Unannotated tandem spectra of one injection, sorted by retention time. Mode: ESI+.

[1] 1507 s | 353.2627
123.0981 7
125.1410 8
137.0275 8
151.0298 22
165.1676 16
179.1896 6
193.2036 19
205.0838 13
219.1353 7
233.2081 7
250.9811 6
265.1818 11
275.2185 8
287.3283 9
293.2893 11
295.1872 17
309.2932 8
310.2476 5
317.2721 42
334.2785 7
335.2182 100
336.2643 23

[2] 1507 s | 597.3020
219.1539 14
340.4199 5
341.1768 15
357.2453 6
387.1200 11
403.2483 5
455.1490 100
470.7451 5
509.5040 5
512.1834 7
526.5657 6
539.3054 5
541.2522 5
552.9826 7
559.3093 5
561.2073 4
565.3309 9
578.6476 17
579.5322 66
580.4703 33
588.0316 4

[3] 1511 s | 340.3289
102.0311 7
121.1428 12
123.0554 5
128.9856 9
177.1085 5
183.1302 6
211.0265 12
231.0426 9
234.8839 7
247.2697 32
252.1616 7
256.2950 14
266.1489 10
267.0439 11
277.1720 5
280.2376 31
296.2736 19
298.0977 11
304.0840 7
308.2013 9
322.1891 100
323.2294 41

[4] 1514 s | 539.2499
159.0020 27
160.0037 14
175.0171 11
231.0282 22
232.0182 11
253.0932 8
254.0536 10
483.2297 15
484.2034 100
522.3612 10
523.3458 13

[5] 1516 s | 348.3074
89.1107 13
116.0240 5
133.1588 11
139.0984 9
151.0717 34
151.9283 39
198.9936 5
216.9727 7
230.1514 17
243.1888 6
244.1852 6
256.2112 8
273.1595 8
283.9904 9
285.0546 21
286.2619 27
288.0322 26
289.2174 9
313.1802 21
320.2132 15
330.3120 100
331.1481 41

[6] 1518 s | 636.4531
183.9743 100
576.3641 6
581.3092 34
618.4612 8
619.4292 10
627.8062 4
636.4443 10

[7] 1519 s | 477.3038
181.1162 6
252.1593 10
267.2414 10
269.1916 6
291.1302 5
301.2571 34
319.2840 6
353.0681 6
363.2892 9
370.1644 5
373.2055 8
403.1744 5
405.2461 10
417.3251 33
419.2210 30
432.5275 7
434.2037 6
435.2913 14
447.0597 5
449.5021 7
459.1248 100
460.3151 66

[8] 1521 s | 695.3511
156.1358 6
157.1306 8
184.0707 26
185.0742 7
211.0916 28
212.0949 11
227.1248 11
272.7145 6
310.2370 6
338.2271 6
387.0535 6
401.0942 6
437.2094 26
438.2115 37
439.2121 8
452.4977 6
484.3673 8
505.3414 34
506.3460 100
507.3511 26
557.4332 29
640.5495 6

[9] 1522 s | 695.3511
184.0659 24
414.7054 8
437.2854 16
438.2844 42
439.2984 22
505.3989 34
506.3946 100
507.3914 9
557.5018 26
583.3705 9
597.4126 12
613.4896 8
622.5130 12
635.4406 28
637.4820 10
639.1052 12
659.4998 9
665.3403 11
676.5923 15
677.5229 33
678.5974 12
680.3697 7

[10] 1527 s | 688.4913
397.2777 30
415.3298 26
483.5294 19
503.4101 4
603.2579 4
632.4198 4
653.5439 43
670.1683 13
671.4633 100

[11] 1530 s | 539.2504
131.0385 5
159.0164 32
174.9769 10
184.0138 34
185.0590 6
231.0243 27
253.0614 12
295.1844 8
483.2021 100
503.2979 18
506.2411 4
521.3131 33
522.2905 19

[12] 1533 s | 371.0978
116.9668 14
195.0338 100
268.9466 7
285.0065 8
310.9932 10
329.0038 10
353.0405 4
355.0661 11

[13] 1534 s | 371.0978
128.9835 15
146.9917 13
195.0737 5
241.1622 19
259.1420 60
328.9879 20
353.2568 12
354.2102 5
355.0973 100

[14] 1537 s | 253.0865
111.1394 4
139.1330 5
151.0634 7
169.0093 5
182.9963 6
192.9780 26
195.0692 91
197.1127 7
207.1863 10
210.9812 67
217.2132 20
235.1967 100
236.1743 8

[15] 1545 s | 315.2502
99.0888 30
101.1165 26
117.1194 8
187.0837 12
199.0203 100
217.0974 17
255.0460 4
259.2493 8
269.2378 4
287.1499 5
297.2330 18
298.3305 33

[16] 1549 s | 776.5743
184.0291 22
186.0470 5
388.2014 5
463.4281 6
496.0081 8
575.4212 5
591.6145 100
647.2148 6
673.2302 5
678.7063 6
687.5562 5
695.5391 8
700.5222 5
733.5514 15
739.0260 5
747.1121 5
755.0166 6
758.4856 29
759.5470 13
767.4233 8
776.5739 52

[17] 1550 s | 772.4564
184.0779 90
335.9511 17
430.4037 6
492.5694 7
502.2690 6
508.3682 10
532.6083 9
554.3839 19
581.3528 8
587.7144 9
618.3389 8
674.7040 7
687.1016 11
696.1309 9
710.6964 11
712.3711 16
714.0542 6
744.4941 41
753.8892 9
754.5668 18
755.5822 16
772.4471 100

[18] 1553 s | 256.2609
95.0352 5
136.1441 4
141.1700 6
144.0947 7
153.0437 6
154.0988 5
175.0177 4
196.1863 8
198.2113 6
202.1636 6
203.0406 5
210.1647 10
211.1788 5
215.1491 8
220.2453 38
224.1648 12
226.1012 6
228.1086 8
238.1321 100
239.1920 70

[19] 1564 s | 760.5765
183.9693 100
283.0579 5
431.1133 4
504.2014 4
505.1968 7
575.4807 15
606.6325 11
619.8823 4
742.4735 10
743.4814 12

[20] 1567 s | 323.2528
169.1530 5
189.1343 4
191.1090 5
211.0477 11
250.9452 4
259.2795 7
263.1645 17
263.9855 7
267.2047 5
277.1563 15
279.0452 5
280.0473 5
281.1814 7
293.1379 6
295.3123 17
302.6772 4
305.2332 100
306.2710 13

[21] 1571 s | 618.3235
184.1207 16
229.0578 14
310.0604 17
390.2992 32
398.0565 14
400.2979 20
467.9604 13
491.4139 20
492.4272 14
530.2557 18
531.3732 25
533.1107 61
533.7263 20
557.7935 27
559.5721 19
560.1898 44
562.4423 25
571.2271 23
586.3739 17
591.6459 18
600.4769 100
609.8840 21

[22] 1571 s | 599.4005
219.1717 81
220.1750 100
221.1780 35

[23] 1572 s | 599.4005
219.1101 82
220.0857 100
221.0933 29
514.3377 5
526.2880 14
581.4893 9
582.3996 27

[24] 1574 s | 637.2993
184.0713 6
353.1838 9
393.0824 6
525.1722 24
581.2337 100

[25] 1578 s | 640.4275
283.3059 16
293.2406 9
294.9399 11
380.3333 16
381.2791 19
422.1159 22
440.3609 12
473.0222 11
482.4920 13
528.0553 13
542.9282 12
555.0400 21
571.5111 9
583.3532 35
584.3566 100
596.2863 15
597.5335 15
608.5854 9
610.4769 10
622.4367 33
623.3817 36
631.4286 19

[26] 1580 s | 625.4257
219.1196 26
269.0216 23
339.2492 31
401.2017 17
406.2231 82
407.1885 100
423.1881 13
425.2575 19
437.2879 15
505.2113 13
520.2725 22
524.3819 13
535.5311 24
538.4170 16
540.1207 25
548.3139 14
564.2048 12
567.3110 34
580.4825 15
607.2180 55
608.2136 21
616.9020 39

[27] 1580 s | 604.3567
166.0204 45
167.0245 10
168.0247 4
219.1717 19
220.1750 21
221.1781 7
241.1536 2
242.1567 2
384.1850 9
385.1882 19
386.1911 13
604.3552 100

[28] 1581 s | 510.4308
104.1060 100
124.9985 5
184.0712 26

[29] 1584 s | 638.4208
380.2596 5
383.2160 5
527.2253 5
579.2417 6
582.2862 20
583.2441 100
621.3389 12
622.4725 5

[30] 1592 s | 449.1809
146.9637 7
242.9467 100
393.0945 18
417.1578 25

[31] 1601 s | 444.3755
137.0347 18
205.1974 14
293.2628 13
311.3382 38
325.2687 32
329.0157 10
340.1489 10
366.3362 23
370.1434 10
372.2918 20
384.2694 17
385.2762 27
386.3272 27
399.3158 12
400.1927 18
402.1192 13
403.0651 11
408.1961 30
413.1639 27
416.3687 11
426.2946 100
427.3995 77

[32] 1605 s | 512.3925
104.1061 95
105.1092 33
106.1096 4
184.0713 12
185.0748 5
512.3916 100

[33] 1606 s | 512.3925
105.0698 28
106.0916 5
184.0913 4
327.2987 7
340.2991 5
399.1741 6
407.2689 10
425.3792 9
427.2581 9
434.1817 17
435.2790 33
440.4145 5
449.2665 5
452.2388 9
453.2924 11
454.9920 5
456.3221 5
477.4380 13
494.4364 100
495.4621 69

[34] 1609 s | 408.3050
94.0257 11
105.0684 11
150.0859 7
178.1184 13
192.1339 12
206.1483 10
221.1725 22
231.9889 6
248.1597 23
249.1593 6
250.1749 100
262.8913 6
266.1690 32
267.1719 14
268.1761 12
276.1099 5
298.7280 6
322.3135 6

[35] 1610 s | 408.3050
221.1789 79
222.1880 23
236.2220 10
249.1475 25
250.2659 97
266.1768 44
285.0472 6
287.1681 5
292.1511 6
295.1492 5
305.3560 5
334.8662 8
348.3224 11
362.3819 100
363.3253 19
364.3156 7
372.3820 10
373.4027 6
376.2583 6
390.1546 28
391.3229 62
406.3357 21

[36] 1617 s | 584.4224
184.0647 5
219.1424 27
220.1577 11
229.2444 6
311.2940 21
371.2151 45
479.4078 6
499.2898 12
521.7821 6
522.3939 9
523.8167 5
524.6029 12
525.4637 19
526.5549 18
527.3080 11
539.3738 8
541.3048 13
549.3942 18
562.4423 6
566.3629 32
567.4169 100
576.1611 14

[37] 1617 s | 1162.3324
106.8597 6
163.1870 7
272.1458 6
316.3541 7
335.8889 26
378.0345 21
379.4033 6
395.8661 15
405.9837 13
438.0095 22
497.4551 7
515.8073 7
524.0452 54
570.0071 56
602.0316 100
610.6031 6
992.7749 6
1078.4552 7

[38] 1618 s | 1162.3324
524.0211 7
570.0439 8
602.1437 85
656.1117 5
657.1802 13
658.1808 100
1079.2183 13

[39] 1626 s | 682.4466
497.4560 4
503.5514 6
547.5623 9
588.3338 5
597.1844 6
622.4505 8
624.4726 4
637.3607 100
646.4033 4
655.1643 8
664.4863 16
665.4550 25
673.6465 43

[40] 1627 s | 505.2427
105.8684 3
108.0433 22
149.0348 9
152.0309 3
179.0452 12
243.0152 5
271.1417 14
314.1343 3
362.1027 3
375.2509 3
379.2355 4
387.1573 3
400.9785 5
409.2451 13
417.1515 7
427.2606 5
444.2205 6
446.2655 5
449.1725 4
469.2357 7
473.2177 13
505.2401 100

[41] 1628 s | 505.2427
271.1426 8
310.3188 17
327.2348 11
379.1265 7
409.3887 11
422.1275 9
427.1979 14
443.2649 13
444.2491 16
445.4640 17
447.2455 17
459.3437 23
460.4501 43
461.2979 15
462.3037 25
469.2468 18
473.1925 53
487.3756 78
488.2568 37
489.1047 100
494.0099 12
496.6795 14

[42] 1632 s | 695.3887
184.0711 8
353.1826 16
525.2092 5
581.2718 33
637.3337 100
695.3883 10

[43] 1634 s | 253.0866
59.0629 28
151.1202 5
169.0167 6
175.0194 7
177.0727 6
193.0971 24
195.0186 66
207.1588 13
211.0127 61
211.9251 5
217.2462 17
235.1359 100
236.2405 5

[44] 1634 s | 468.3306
294.3125 54
295.3158 35
296.3193 100
312.3226 12
313.3257 10
314.3293 31
394.2941 10
450.3202 6

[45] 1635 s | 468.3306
312.2836 6
313.2894 4
314.2824 14
425.3326 6
449.3729 11
450.2867 100
451.4194 5

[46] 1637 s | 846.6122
661.7122 100
705.7217 7
726.4791 4
759.0869 6
759.6879 8
760.4043 5
761.3264 6
785.6770 5
788.5293 6
811.4668 11
828.2538 14
828.9810 6
829.6836 17

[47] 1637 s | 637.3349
165.0294 14
241.0597 7
297.1220 13
353.1839 100
393.0828 4
525.1532 5
525.2158 23
581.2046 8
581.2778 88
637.3354 89

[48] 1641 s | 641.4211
203.1635 8
219.0729 100
220.0045 7
268.9959 7
315.2878 6
397.1444 8
401.2277 14
439.4311 9
484.5458 6
556.2408 12
567.9587 7
581.5219 24
583.1959 21
584.3406 16
585.4306 34
611.6687 8
619.2630 8
623.4775 50
624.4979 29
632.4744 16
633.2214 8
635.5256 7

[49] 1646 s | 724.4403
364.3399 13
626.6719 5
637.3672 100
666.6166 6
681.5034 4
706.6381 6
707.5740 5

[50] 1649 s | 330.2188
252.0942 6
270.2188 21
312.2675 100
313.2034 11

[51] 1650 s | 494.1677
133.0325 4
307.0594 4
309.9456 7
370.1372 5
388.9776 5
394.2455 5
407.3783 6
409.0512 12
433.4883 4
434.6706 14
435.4999 11
436.3367 11
445.1956 11
449.3896 19
452.3984 12
457.8909 6
459.2314 7
474.8036 5
475.4685 100
476.4260 87
477.3086 56
484.3759 9

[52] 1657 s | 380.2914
268.1451 100
324.3109 76
362.3036 6
363.2906 5

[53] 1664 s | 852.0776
207.8984 8
320.2410 6
567.2478 11
568.2632 6
595.3738 6
644.7827 11
645.5854 8
668.5210 6
754.3571 8
763.4894 12
764.6176 19
765.5232 10
766.4932 29
767.5363 10
791.7666 22
793.0293 36
793.8208 43
805.4216 7
808.1521 7
816.5457 11
818.7506 12
834.9159 100

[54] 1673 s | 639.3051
337.0592 14
355.3375 5
393.1359 6
394.1126 17
395.0999 23
415.2043 4
421.2121 4
449.2286 6
451.2151 8
470.1815 8
526.2635 6
527.2791 12
554.1398 7
582.2890 27
583.3201 100
621.0284 6
621.8011 8
622.4980 14
630.5287 49

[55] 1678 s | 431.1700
98.9833 100
161.0344 53
179.0447 22
208.9508 44
210.9476 21
225.0050 12
243.0155 8
311.2909 27
312.2945 11
318.9187 5
319.0452 5
320.9156 9
375.1080 9
431.1698 93

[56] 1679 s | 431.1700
160.9708 16
208.9437 9
210.9740 4
224.9966 7
311.2813 30
312.3608 14
318.8882 52
320.9036 100
343.0955 4
375.1048 22

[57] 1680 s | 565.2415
215.1237 5
241.1904 7
271.2325 17
279.0622 9
335.1267 29
370.9642 7
453.1311 10
509.1667 100
547.4424 7
548.3884 8

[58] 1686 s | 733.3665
184.0270 100
477.3328 6
547.3829 8
604.2662 11
660.9045 7
689.5690 5
698.4865 7
715.7205 19
716.7061 14

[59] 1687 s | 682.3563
415.3255 4
570.4302 4
582.2972 4
583.8284 7
584.9778 7
597.2374 14
606.4919 5
619.3427 9
622.5123 12
624.5430 9
626.5190 5
637.4114 100
638.5078 6
647.5239 7
653.4619 4
663.9160 12
664.7176 15
665.5612 85
672.8453 8

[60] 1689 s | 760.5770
183.9945 100
219.1445 5
469.2667 7
524.2000 10
525.2769 19
575.4583 5
630.4386 4
631.2943 16
687.4471 4
742.5275 7
743.5699 8

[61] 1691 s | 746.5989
183.9641 100
547.4968 5
605.5991 19
661.4039 4
686.5706 5
728.4581 9
729.3961 12

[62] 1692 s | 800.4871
184.0409 100
215.1483 15
353.2454 12
368.0195 16
490.3426 12
502.2582 15
532.4149 13
536.2928 11
593.6586 36
614.7553 13
615.6449 30
622.8176 22
702.6171 11
712.0841 11
740.5709 20
741.6027 28
754.9935 16
770.5161 29
773.6779 12
780.2360 12
782.5685 53
791.9486 11

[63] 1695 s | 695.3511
184.0983 62
267.0980 13
311.1897 14
324.2723 18
425.2063 16
435.3298 20
494.0125 11
529.2237 17
568.3835 16
597.5950 15
598.3975 11
610.3129 30
611.3279 15
613.2167 16
618.6595 13
631.8302 16
635.2747 37
637.4223 62
665.4816 35
673.2587 11
677.2753 100
678.3364 35

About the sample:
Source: Homo sapiens
MS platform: LTQ Orbitrap Velos
Preparation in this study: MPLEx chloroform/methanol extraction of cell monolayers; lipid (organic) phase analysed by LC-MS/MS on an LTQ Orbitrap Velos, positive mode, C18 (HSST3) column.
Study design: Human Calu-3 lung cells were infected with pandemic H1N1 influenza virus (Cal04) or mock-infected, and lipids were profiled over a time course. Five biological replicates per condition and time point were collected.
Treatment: pandemic H1N1 influenza virus (Cal04)
Time: 12 h
Material: cultured lung cells, lipid extract
Strain: Calu-3
Extract: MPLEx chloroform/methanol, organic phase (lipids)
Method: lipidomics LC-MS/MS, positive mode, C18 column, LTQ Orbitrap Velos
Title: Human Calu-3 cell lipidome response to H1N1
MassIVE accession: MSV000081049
